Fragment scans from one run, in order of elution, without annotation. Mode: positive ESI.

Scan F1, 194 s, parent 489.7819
(116.070, 26)
(171.147, 20)
(173.126, 26)
(199.145, 18)
(201.118, 11)
(203.100, 58)
(226.116, 31)
(229.154, 70)
(230.151, 11)
(245.126, 11)
(247.150, 9)
(326.205, 100)
(327.204, 13)
(340.162, 30)
(342.180, 11)
(425.252, 8)
(453.244, 18)
(455.257, 9)

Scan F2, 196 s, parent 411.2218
(110.066, 21)
(116.068, 100)
(117.077, 19)
(118.088, 28)
(154.061, 16)
(169.136, 22)
(171.153, 28)
(175.106, 19)
(187.106, 18)
(197.130, 25)
(215.141, 16)
(217.138, 18)
(233.131, 17)
(244.125, 22)
(245.131, 15)
(279.139, 15)
(362.180, 16)
(367.240, 15)

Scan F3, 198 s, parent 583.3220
(116.071, 15)
(171.115, 20)
(183.148, 20)
(215.142, 16)
(217.135, 17)
(229.152, 57)
(230.112, 100)
(230.156, 17)
(231.075, 20)
(244.133, 19)
(245.126, 38)
(251.155, 17)
(252.129, 17)
(288.125, 15)
(313.160, 15)
(326.204, 16)
(337.235, 17)
(581.295, 19)

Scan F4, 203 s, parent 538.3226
(116.066, 25)
(148.045, 9)
(171.113, 10)
(197.131, 15)
(200.135, 14)
(201.127, 12)
(211.140, 11)
(213.120, 20)
(214.118, 11)
(215.137, 100)
(229.150, 21)
(244.133, 10)
(245.113, 14)
(314.160, 11)
(314.208, 16)
(326.211, 13)
(328.216, 14)
(538.321, 18)

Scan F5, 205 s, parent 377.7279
(102.058, 20)
(169.134, 100)
(183.146, 32)
(184.144, 20)
(197.126, 62)
(229.155, 75)
(263.147, 52)
(264.137, 24)
(265.157, 23)
(290.142, 33)
(295.202, 22)
(296.195, 84)
(297.197, 35)
(312.688, 20)
(360.142, 22)
(360.188, 58)
(367.274, 33)
(376.168, 23)

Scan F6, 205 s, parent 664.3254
(183.146, 15)
(205.100, 23)
(222.122, 37)
(223.109, 15)
(228.130, 22)
(229.124, 21)
(229.154, 40)
(230.115, 32)
(245.127, 12)
(250.118, 43)
(326.203, 77)
(327.208, 13)
(360.194, 11)
(415.218, 100)
(416.218, 22)
(439.287, 27)
(662.358, 12)
(664.326, 17)

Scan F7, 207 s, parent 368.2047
(86.098, 19)
(116.069, 100)
(120.080, 30)
(136.078, 13)
(152.079, 15)
(181.131, 13)
(185.164, 26)
(209.115, 12)
(213.161, 15)
(229.151, 54)
(230.161, 13)
(233.130, 19)
(245.133, 14)
(261.118, 11)
(263.135, 16)
(266.164, 15)
(268.167, 20)
(293.158, 30)

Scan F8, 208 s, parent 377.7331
(116.075, 18)
(118.087, 12)
(132.096, 9)
(169.096, 12)
(174.088, 10)
(183.154, 18)
(195.145, 10)
(197.129, 14)
(224.141, 9)
(229.149, 100)
(230.162, 10)
(265.160, 15)
(272.181, 10)
(274.091, 11)
(282.185, 28)
(362.163, 9)
(362.212, 13)
(376.224, 12)

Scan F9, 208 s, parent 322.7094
(86.092, 12)
(116.070, 100)
(117.077, 10)
(118.084, 11)
(120.078, 11)
(162.073, 10)
(178.132, 88)
(206.126, 13)
(236.128, 10)
(246.156, 9)
(251.096, 11)
(291.211, 13)
(292.221, 12)
(302.190, 11)
(319.177, 17)
(319.211, 71)
(320.221, 13)
(321.097, 10)

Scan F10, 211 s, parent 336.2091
(86.098, 22)
(120.081, 100)
(121.089, 12)
(132.101, 55)
(167.118, 18)
(171.150, 57)
(172.151, 8)
(195.110, 29)
(197.129, 12)
(199.144, 36)
(200.146, 8)
(212.139, 11)
(217.132, 15)
(245.128, 13)
(279.174, 11)
(294.178, 9)
(296.201, 17)
(314.187, 13)

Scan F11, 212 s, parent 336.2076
(86.096, 26)
(103.056, 17)
(120.080, 100)
(121.086, 27)
(132.099, 40)
(167.117, 22)
(171.153, 33)
(195.115, 26)
(197.070, 14)
(199.137, 20)
(213.145, 19)
(217.121, 14)
(245.129, 21)
(266.182, 22)
(293.199, 16)
(294.177, 19)
(310.222, 26)
(314.179, 25)

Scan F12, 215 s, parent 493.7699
(116.071, 100)
(136.077, 18)
(169.132, 9)
(171.147, 17)
(183.151, 19)
(199.144, 17)
(211.140, 9)
(217.134, 14)
(229.153, 31)
(235.145, 31)
(245.129, 35)
(252.134, 12)
(263.135, 15)
(264.143, 11)
(337.221, 17)
(365.214, 18)
(383.225, 27)
(480.279, 9)

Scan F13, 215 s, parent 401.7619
(116.072, 14)
(166.059, 9)
(169.129, 5)
(191.123, 5)
(211.139, 9)
(223.150, 6)
(229.153, 100)
(230.129, 6)
(230.156, 18)
(233.149, 12)
(234.122, 12)
(235.121, 5)
(249.102, 6)
(251.148, 38)
(279.144, 6)
(336.210, 5)
(364.235, 30)
(376.204, 12)

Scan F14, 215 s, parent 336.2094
(86.099, 22)
(98.064, 29)
(100.069, 23)
(116.066, 45)
(120.082, 100)
(121.072, 19)
(132.105, 37)
(133.104, 22)
(171.149, 60)
(172.154, 29)
(195.111, 30)
(199.140, 48)
(212.145, 26)
(229.147, 27)
(233.158, 27)
(249.134, 22)
(294.199, 19)
(296.212, 19)

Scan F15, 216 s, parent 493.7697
(116.070, 100)
(117.074, 6)
(136.076, 20)
(183.148, 17)
(217.129, 18)
(223.154, 6)
(229.148, 33)
(230.160, 14)
(235.143, 27)
(245.127, 13)
(252.131, 9)
(263.133, 16)
(337.221, 13)
(360.193, 7)
(365.212, 16)
(383.233, 14)
(399.193, 12)
(400.197, 6)

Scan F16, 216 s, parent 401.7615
(86.097, 8)
(116.067, 22)
(166.061, 8)
(183.151, 9)
(229.154, 100)
(234.123, 14)
(244.123, 7)
(249.102, 6)
(251.150, 27)
(252.155, 12)
(261.136, 11)
(263.141, 8)
(279.136, 7)
(289.150, 10)
(362.178, 7)
(364.207, 9)
(364.242, 29)
(376.191, 14)

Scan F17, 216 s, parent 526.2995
(116.073, 12)
(171.091, 20)
(172.095, 7)
(181.094, 7)
(215.139, 37)
(217.083, 5)
(217.141, 6)
(227.152, 20)
(229.152, 31)
(244.128, 8)
(255.137, 5)
(263.142, 7)
(295.144, 6)
(312.168, 28)
(395.228, 15)
(413.213, 15)
(524.294, 8)
(526.304, 100)

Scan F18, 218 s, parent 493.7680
(116.071, 100)
(120.087, 12)
(155.074, 11)
(183.144, 15)
(212.142, 10)
(217.111, 12)
(217.134, 14)
(229.153, 67)
(235.141, 24)
(244.133, 21)
(255.117, 9)
(263.126, 11)
(264.124, 11)
(285.138, 10)
(365.225, 20)
(480.280, 15)
(491.236, 14)
(492.261, 13)

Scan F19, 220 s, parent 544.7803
(116.070, 71)
(134.071, 10)
(136.080, 10)
(199.179, 8)
(211.107, 30)
(211.145, 11)
(218.139, 11)
(229.154, 100)
(230.123, 8)
(230.158, 13)
(233.125, 8)
(244.091, 8)
(261.123, 12)
(297.192, 8)
(325.190, 9)
(326.200, 11)
(385.249, 8)
(453.205, 14)

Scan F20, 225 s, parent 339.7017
(86.094, 6)
(116.070, 100)
(117.067, 4)
(156.047, 4)
(183.140, 4)
(185.100, 13)
(192.106, 5)
(195.085, 6)
(197.102, 6)
(212.117, 78)
(213.116, 15)
(223.080, 9)
(238.096, 4)
(240.112, 11)
(280.180, 10)
(325.132, 7)
(325.207, 23)
(326.197, 9)

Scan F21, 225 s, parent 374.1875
(106.064, 12)
(116.070, 100)
(120.047, 9)
(174.126, 90)
(198.136, 13)
(205.094, 9)
(217.130, 41)
(230.152, 10)
(231.116, 10)
(231.147, 43)
(232.152, 9)
(233.127, 24)
(239.115, 9)
(259.141, 37)
(261.120, 11)
(263.134, 98)
(279.149, 10)
(315.118, 9)

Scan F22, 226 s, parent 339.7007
(100.011, 15)
(116.069, 36)
(117.070, 14)
(157.098, 14)
(170.050, 17)
(179.109, 15)
(185.103, 23)
(212.083, 17)
(212.118, 100)
(213.123, 39)
(223.089, 18)
(224.091, 20)
(230.143, 18)
(240.089, 19)
(307.193, 15)
(325.206, 28)
(326.097, 14)
(326.173, 16)

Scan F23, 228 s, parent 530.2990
(132.099, 7)
(141.129, 7)
(186.124, 8)
(195.112, 6)
(197.123, 7)
(210.091, 6)
(215.138, 8)
(229.153, 100)
(230.154, 15)
(233.123, 7)
(244.117, 8)
(245.125, 11)
(275.180, 6)
(281.153, 11)
(286.169, 8)
(309.144, 7)
(360.184, 10)
(530.297, 47)

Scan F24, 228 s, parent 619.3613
(132.101, 51)
(171.148, 26)
(199.105, 41)
(199.142, 56)
(215.137, 19)
(217.134, 29)
(227.100, 58)
(229.150, 51)
(231.172, 49)
(245.112, 100)
(342.179, 63)
(343.178, 23)
(455.264, 31)
(457.264, 99)
(458.266, 30)
(583.278, 22)
(583.325, 52)
(584.317, 27)

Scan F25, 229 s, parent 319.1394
(110.062, 5)
(148.048, 8)
(149.071, 11)
(160.039, 7)
(163.059, 12)
(173.028, 9)
(176.089, 14)
(189.070, 7)
(231.125, 36)
(243.092, 11)
(244.130, 7)
(259.103, 5)
(277.125, 17)
(286.139, 8)
(299.158, 6)
(317.103, 8)
(317.169, 10)
(319.138, 100)

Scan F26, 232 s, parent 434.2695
(116.047, 22)
(116.074, 48)
(132.102, 56)
(169.136, 47)
(183.148, 21)
(195.111, 33)
(197.124, 95)
(229.146, 42)
(279.161, 20)
(294.176, 21)
(295.188, 29)
(295.685, 29)
(296.199, 100)
(342.178, 21)
(387.193, 20)
(395.261, 94)
(397.132, 22)
(432.258, 22)

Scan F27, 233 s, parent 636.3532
(166.086, 100)
(171.148, 46)
(199.106, 41)
(199.138, 43)
(217.128, 56)
(227.104, 50)
(229.151, 86)
(244.130, 62)
(245.115, 40)
(261.114, 50)
(275.207, 40)
(288.101, 63)
(326.166, 47)
(342.181, 76)
(344.180, 44)
(427.272, 41)
(491.247, 78)
(583.316, 43)

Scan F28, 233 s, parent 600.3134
(116.071, 23)
(183.147, 18)
(211.134, 19)
(217.132, 21)
(229.154, 61)
(230.114, 50)
(245.137, 21)
(247.116, 100)
(263.136, 43)
(273.139, 14)
(275.114, 40)
(326.208, 62)
(360.188, 43)
(361.193, 21)
(372.167, 58)
(485.252, 52)
(486.257, 38)
(600.319, 48)

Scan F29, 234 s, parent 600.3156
(116.076, 29)
(183.146, 20)
(215.141, 23)
(229.151, 92)
(230.113, 61)
(230.152, 20)
(234.121, 20)
(245.118, 21)
(247.117, 100)
(263.139, 54)
(275.114, 74)
(324.227, 20)
(326.200, 20)
(360.184, 52)
(372.167, 38)
(383.221, 42)
(485.249, 74)
(600.315, 63)

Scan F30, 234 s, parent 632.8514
(104.056, 40)
(160.045, 42)
(173.128, 66)
(177.063, 56)
(197.118, 38)
(209.093, 44)
(215.134, 64)
(217.129, 38)
(229.153, 73)
(230.107, 57)
(244.129, 77)
(245.112, 68)
(245.134, 56)
(261.155, 38)
(270.084, 39)
(279.141, 55)
(288.091, 100)
(360.207, 57)

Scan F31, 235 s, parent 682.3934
(197.126, 30)
(211.143, 42)
(226.118, 20)
(227.098, 15)
(229.150, 27)
(230.116, 50)
(231.111, 15)
(233.129, 26)
(263.143, 32)
(310.173, 16)
(325.136, 32)
(326.143, 31)
(340.166, 27)
(360.191, 100)
(361.190, 41)
(653.355, 23)
(679.341, 16)
(680.368, 17)

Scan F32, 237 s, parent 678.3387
(183.148, 34)
(211.139, 34)
(212.150, 11)
(229.152, 33)
(230.110, 10)
(240.055, 11)
(244.131, 9)
(245.110, 15)
(258.059, 48)
(325.139, 100)
(326.145, 17)
(326.203, 26)
(344.178, 10)
(353.132, 44)
(354.132, 9)
(563.270, 16)
(564.276, 8)
(678.337, 70)

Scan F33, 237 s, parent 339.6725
(116.048, 19)
(116.072, 100)
(167.059, 15)
(167.095, 15)
(191.058, 15)
(212.113, 18)
(213.045, 15)
(224.098, 18)
(231.120, 25)
(236.155, 19)
(240.051, 18)
(244.138, 16)
(257.015, 16)
(259.067, 17)
(261.121, 15)
(325.112, 45)
(325.138, 98)
(338.128, 27)

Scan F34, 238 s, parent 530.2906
(155.080, 13)
(229.083, 12)
(229.116, 12)
(229.155, 100)
(230.162, 23)
(244.126, 15)
(245.128, 32)
(255.106, 21)
(263.128, 11)
(271.100, 16)
(313.156, 21)
(326.193, 16)
(327.215, 12)
(376.218, 12)
(376.710, 11)
(380.162, 19)
(528.292, 16)
(530.296, 47)

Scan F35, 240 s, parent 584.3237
(116.073, 45)
(183.150, 53)
(211.143, 26)
(212.145, 24)
(229.161, 41)
(230.100, 25)
(231.123, 100)
(245.114, 22)
(259.124, 32)
(263.138, 18)
(326.162, 19)
(326.209, 91)
(327.223, 28)
(356.171, 47)
(357.178, 20)
(360.187, 26)
(469.257, 59)
(584.322, 40)

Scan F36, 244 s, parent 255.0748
(155.065, 3)
(163.074, 2)
(175.086, 3)
(181.077, 22)
(182.062, 4)
(183.068, 4)
(209.070, 13)
(211.069, 4)
(227.080, 72)
(228.082, 4)
(228.913, 3)
(237.064, 6)
(239.141, 4)
(255.073, 100)

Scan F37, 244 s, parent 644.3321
(116.074, 15)
(175.095, 13)
(181.099, 13)
(192.100, 15)
(211.151, 14)
(217.134, 20)
(223.104, 17)
(229.101, 13)
(229.155, 100)
(230.111, 12)
(230.152, 18)
(244.127, 13)
(251.143, 20)
(291.152, 12)
(416.183, 19)
(472.265, 13)
(491.247, 13)
(644.332, 27)

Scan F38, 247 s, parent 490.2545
(120.082, 9)
(168.080, 7)
(178.125, 7)
(194.118, 7)
(198.128, 7)
(206.119, 9)
(227.167, 7)
(229.152, 100)
(230.161, 11)
(242.158, 7)
(244.168, 9)
(263.139, 13)
(288.044, 9)
(326.167, 7)
(327.163, 8)
(359.113, 10)
(359.140, 7)
(359.159, 8)

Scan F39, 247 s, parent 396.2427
(127.089, 10)
(166.042, 14)
(174.124, 14)
(183.151, 9)
(186.102, 8)
(197.105, 11)
(203.103, 11)
(212.119, 69)
(215.116, 10)
(229.119, 23)
(229.155, 100)
(231.161, 11)
(233.076, 9)
(308.142, 10)
(316.180, 9)
(325.202, 8)
(350.234, 9)
(353.192, 20)

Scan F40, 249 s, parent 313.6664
(116.069, 50)
(142.087, 5)
(160.045, 12)
(178.061, 17)
(183.146, 10)
(184.157, 6)
(188.042, 13)
(200.166, 11)
(206.055, 29)
(217.068, 5)
(255.125, 6)
(273.133, 100)
(274.137, 17)
(277.213, 8)
(295.228, 6)
(301.073, 5)
(301.126, 50)
(302.134, 7)

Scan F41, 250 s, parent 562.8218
(116.073, 21)
(118.085, 49)
(168.105, 86)
(171.152, 43)
(199.105, 41)
(199.144, 60)
(227.102, 50)
(229.118, 46)
(229.154, 78)
(230.148, 29)
(244.127, 29)
(245.124, 48)
(301.109, 32)
(330.215, 23)
(344.177, 100)
(345.182, 30)
(472.246, 25)
(473.285, 22)

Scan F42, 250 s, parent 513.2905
(160.056, 23)
(186.053, 27)
(193.103, 23)
(199.142, 29)
(225.120, 24)
(227.099, 30)
(229.153, 100)
(245.110, 64)
(255.117, 23)
(259.105, 28)
(273.126, 34)
(285.076, 26)
(300.158, 31)
(342.190, 23)
(441.253, 33)
(468.242, 44)
(475.267, 25)
(495.214, 31)

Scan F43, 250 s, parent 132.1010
(86.097, 53)
(132.099, 100)

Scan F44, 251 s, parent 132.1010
(86.097, 34)
(132.101, 100)

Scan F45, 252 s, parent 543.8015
(116.071, 100)
(211.147, 5)
(215.136, 5)
(217.104, 7)
(217.139, 5)
(227.097, 6)
(229.152, 44)
(230.156, 9)
(233.139, 34)
(234.133, 7)
(240.115, 5)
(255.109, 5)
(261.137, 9)
(262.130, 6)
(337.164, 6)
(358.180, 5)
(375.133, 5)
(533.257, 6)

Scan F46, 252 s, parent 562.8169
(116.072, 26)
(118.081, 34)
(132.083, 23)
(171.136, 46)
(172.094, 21)
(183.120, 20)
(199.105, 56)
(199.142, 55)
(217.137, 60)
(227.098, 54)
(229.114, 19)
(229.153, 100)
(236.191, 22)
(245.113, 37)
(292.180, 26)
(344.174, 91)
(431.158, 20)
(486.266, 20)

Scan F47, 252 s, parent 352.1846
(179.119, 46)
(183.148, 11)
(188.066, 17)
(195.117, 11)
(207.121, 10)
(225.144, 7)
(235.074, 24)
(235.107, 100)
(236.102, 22)
(250.057, 9)
(263.162, 13)
(291.196, 12)
(309.047, 10)
(323.178, 7)
(334.259, 15)
(336.146, 12)
(336.198, 10)
(350.195, 7)

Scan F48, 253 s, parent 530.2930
(89.062, 18)
(115.040, 17)
(132.102, 20)
(136.069, 20)
(203.104, 17)
(229.122, 18)
(229.151, 100)
(233.147, 19)
(245.113, 44)
(296.171, 20)
(302.151, 28)
(324.227, 17)
(376.221, 33)
(468.204, 20)
(527.286, 27)
(527.321, 20)
(528.229, 21)
(530.290, 94)

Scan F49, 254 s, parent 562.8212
(118.087, 26)
(133.084, 23)
(171.150, 33)
(187.104, 19)
(199.114, 28)
(199.150, 22)
(229.124, 22)
(229.158, 100)
(230.109, 49)
(245.134, 40)
(256.157, 24)
(263.137, 23)
(316.116, 21)
(330.194, 19)
(344.160, 49)
(359.208, 21)
(428.287, 26)
(456.264, 20)

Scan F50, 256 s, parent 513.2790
(116.069, 56)
(131.066, 26)
(183.112, 29)
(199.117, 27)
(199.138, 30)
(213.126, 41)
(215.131, 83)
(229.157, 33)
(241.196, 31)
(245.109, 100)
(248.092, 27)
(251.150, 27)
(273.190, 76)
(284.128, 27)
(301.185, 84)
(319.174, 26)
(324.036, 26)
(389.222, 32)

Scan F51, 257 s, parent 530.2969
(86.081, 18)
(116.062, 12)
(166.090, 14)
(188.144, 13)
(204.101, 13)
(212.103, 20)
(227.107, 13)
(229.123, 33)
(229.152, 100)
(230.145, 16)
(235.107, 12)
(239.136, 17)
(253.124, 14)
(259.176, 15)
(261.159, 13)
(287.214, 15)
(299.164, 15)
(530.297, 54)

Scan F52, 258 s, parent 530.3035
(120.084, 11)
(154.079, 13)
(166.087, 17)
(181.104, 12)
(229.154, 100)
(230.170, 11)
(236.061, 14)
(245.117, 12)
(247.096, 11)
(247.147, 12)
(264.156, 19)
(265.157, 21)
(271.148, 16)
(361.197, 12)
(369.169, 14)
(385.228, 17)
(416.231, 13)
(530.296, 51)

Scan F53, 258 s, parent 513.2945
(86.099, 21)
(104.083, 21)
(116.066, 21)
(136.073, 34)
(166.102, 22)
(167.072, 18)
(171.080, 21)
(171.136, 26)
(199.149, 20)
(212.149, 21)
(215.139, 21)
(229.153, 56)
(245.111, 100)
(263.150, 18)
(288.167, 23)
(386.193, 23)
(416.340, 20)
(470.158, 20)

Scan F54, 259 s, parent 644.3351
(167.115, 11)
(213.121, 11)
(227.118, 8)
(229.103, 9)
(229.153, 100)
(230.135, 8)
(230.163, 15)
(255.112, 19)
(257.143, 18)
(283.109, 15)
(296.162, 9)
(340.183, 23)
(341.186, 7)
(380.157, 15)
(389.180, 7)
(395.188, 7)
(416.164, 13)
(644.333, 60)

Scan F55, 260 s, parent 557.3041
(111.063, 22)
(160.109, 20)
(161.074, 21)
(181.083, 22)
(209.093, 23)
(215.137, 37)
(217.137, 31)
(229.166, 21)
(231.105, 24)
(245.112, 91)
(246.127, 27)
(263.141, 35)
(270.147, 21)
(358.200, 26)
(360.194, 100)
(370.735, 24)
(378.076, 21)
(469.184, 20)

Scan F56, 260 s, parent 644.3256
(116.071, 22)
(173.094, 14)
(187.093, 22)
(190.125, 14)
(212.093, 16)
(213.027, 14)
(213.113, 20)
(223.114, 13)
(227.116, 24)
(229.120, 13)
(229.150, 100)
(244.133, 13)
(255.109, 19)
(283.104, 33)
(326.145, 14)
(340.177, 39)
(362.169, 13)
(501.326, 14)

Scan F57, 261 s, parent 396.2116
(117.058, 13)
(132.100, 11)
(147.073, 10)
(229.154, 100)
(230.130, 13)
(230.151, 11)
(240.040, 14)
(245.047, 11)
(258.038, 10)
(259.070, 12)
(271.101, 11)
(308.125, 9)
(317.172, 11)
(325.137, 20)
(326.150, 22)
(334.149, 13)
(353.137, 44)
(378.182, 10)

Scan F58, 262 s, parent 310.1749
(141.102, 11)
(145.051, 12)
(165.093, 15)
(178.076, 12)
(179.088, 7)
(193.101, 14)
(206.054, 9)
(210.117, 8)
(240.053, 8)
(255.964, 9)
(264.168, 31)
(265.171, 22)
(266.126, 8)
(267.064, 10)
(273.151, 9)
(291.162, 9)
(293.164, 10)
(310.174, 100)

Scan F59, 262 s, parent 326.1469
(147.086, 25)
(162.090, 21)
(169.135, 19)
(171.139, 35)
(188.037, 24)
(197.123, 21)
(213.065, 64)
(213.164, 41)
(214.157, 21)
(244.101, 20)
(244.127, 100)
(245.109, 18)
(253.114, 19)
(267.051, 27)
(267.878, 26)
(280.140, 17)
(286.285, 17)
(305.113, 18)

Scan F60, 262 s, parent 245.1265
(109.061, 5)
(120.082, 42)
(209.154, 9)
(227.157, 24)
(241.038, 9)
(243.079, 14)
(245.124, 100)

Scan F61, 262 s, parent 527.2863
(87.044, 12)
(116.075, 19)
(127.087, 11)
(130.053, 10)
(183.113, 11)
(200.070, 20)
(229.152, 100)
(244.123, 15)
(248.121, 10)
(255.119, 11)
(273.136, 17)
(274.133, 13)
(299.143, 14)
(409.291, 9)
(419.227, 11)
(425.262, 9)
(482.145, 9)
(495.269, 10)

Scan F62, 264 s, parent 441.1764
(116.070, 22)
(133.081, 14)
(180.057, 13)
(183.147, 15)
(186.075, 24)
(186.130, 15)
(211.145, 16)
(247.006, 18)
(266.126, 100)
(267.137, 20)
(294.034, 15)
(294.130, 29)
(295.126, 14)
(308.108, 15)
(324.102, 24)
(376.184, 21)
(378.139, 13)
(439.266, 37)

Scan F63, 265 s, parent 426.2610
(116.074, 10)
(118.088, 21)
(125.066, 10)
(191.141, 7)
(203.120, 11)
(215.140, 100)
(216.143, 15)
(227.004, 8)
(232.171, 8)
(244.130, 9)
(247.072, 8)
(265.105, 8)
(309.116, 11)
(309.172, 33)
(310.125, 8)
(320.173, 9)
(339.154, 8)
(426.257, 27)

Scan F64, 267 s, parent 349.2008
(97.104, 8)
(110.056, 8)
(132.097, 7)
(183.151, 6)
(211.140, 8)
(215.114, 7)
(229.151, 100)
(230.155, 9)
(231.121, 40)
(235.150, 10)
(251.149, 6)
(254.160, 8)
(258.092, 6)
(259.114, 18)
(260.110, 6)
(269.942, 7)
(320.154, 8)
(349.205, 6)

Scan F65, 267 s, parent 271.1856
(177.000, 11)
(210.939, 15)
(211.139, 19)
(212.148, 7)
(253.178, 16)
(254.147, 13)
(271.185, 100)

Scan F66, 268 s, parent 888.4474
(91.058, 32)
(169.138, 32)
(207.103, 34)
(217.134, 30)
(229.139, 35)
(244.141, 35)
(246.128, 43)
(305.136, 34)
(309.196, 31)
(344.159, 52)
(348.972, 30)
(383.223, 100)
(385.228, 38)
(458.278, 31)
(472.291, 33)
(473.240, 30)
(785.399, 29)
(843.989, 36)

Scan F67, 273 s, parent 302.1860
(86.051, 18)
(128.112, 18)
(132.083, 10)
(136.111, 14)
(173.103, 11)
(179.156, 11)
(188.117, 15)
(231.066, 13)
(239.152, 11)
(255.033, 13)
(256.178, 26)
(258.179, 11)
(258.199, 11)
(262.178, 10)
(278.071, 12)
(279.045, 15)
(300.122, 24)
(302.184, 100)

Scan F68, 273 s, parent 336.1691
(117.067, 14)
(132.101, 12)
(173.108, 14)
(197.123, 14)
(203.017, 11)
(204.162, 14)
(211.101, 11)
(211.133, 12)
(223.125, 11)
(225.128, 22)
(242.075, 22)
(244.127, 16)
(272.083, 12)
(295.165, 16)
(330.907, 13)
(331.101, 17)
(331.216, 14)
(336.171, 100)

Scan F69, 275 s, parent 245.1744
(163.150, 95)
(176.146, 77)
(177.093, 84)
(184.075, 19)
(201.131, 84)
(217.134, 60)
(222.039, 74)
(227.143, 81)
(227.190, 100)
(237.088, 84)
(245.176, 46)

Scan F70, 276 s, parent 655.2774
(197.131, 5)
(217.130, 7)
(244.130, 10)
(245.113, 12)
(265.124, 6)
(269.135, 9)
(311.147, 5)
(459.101, 5)
(464.234, 6)
(478.238, 8)
(523.236, 10)
(537.249, 14)
(581.232, 6)
(596.256, 29)
(597.249, 11)
(597.290, 10)
(652.383, 7)
(655.282, 100)

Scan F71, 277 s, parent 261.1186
(164.922, 10)
(207.023, 10)
(219.113, 12)
(259.173, 18)
(261.120, 100)

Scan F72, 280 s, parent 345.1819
(116.070, 100)
(132.105, 21)
(171.157, 21)
(173.014, 29)
(178.113, 22)
(188.158, 20)
(212.125, 30)
(227.080, 29)
(229.151, 37)
(234.137, 27)
(250.052, 17)
(251.154, 51)
(268.070, 25)
(302.192, 18)
(335.124, 55)
(335.150, 77)
(336.134, 17)
(343.095, 19)

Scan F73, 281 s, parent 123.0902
(105.061, 14)
(123.092, 100)

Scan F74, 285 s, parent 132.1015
(86.094, 12)
(132.103, 100)

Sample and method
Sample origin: Staphylococcus warneri
Mass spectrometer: maXis
Study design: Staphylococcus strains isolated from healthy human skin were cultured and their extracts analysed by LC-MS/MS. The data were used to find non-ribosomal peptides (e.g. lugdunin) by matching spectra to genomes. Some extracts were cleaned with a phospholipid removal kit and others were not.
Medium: Tryptic Soy Broth
Material: bacterial culture supernatant extract
Extract: methanol
Setting: healthy human skin isolate
Study: Staphylococcus healthy skin isolates
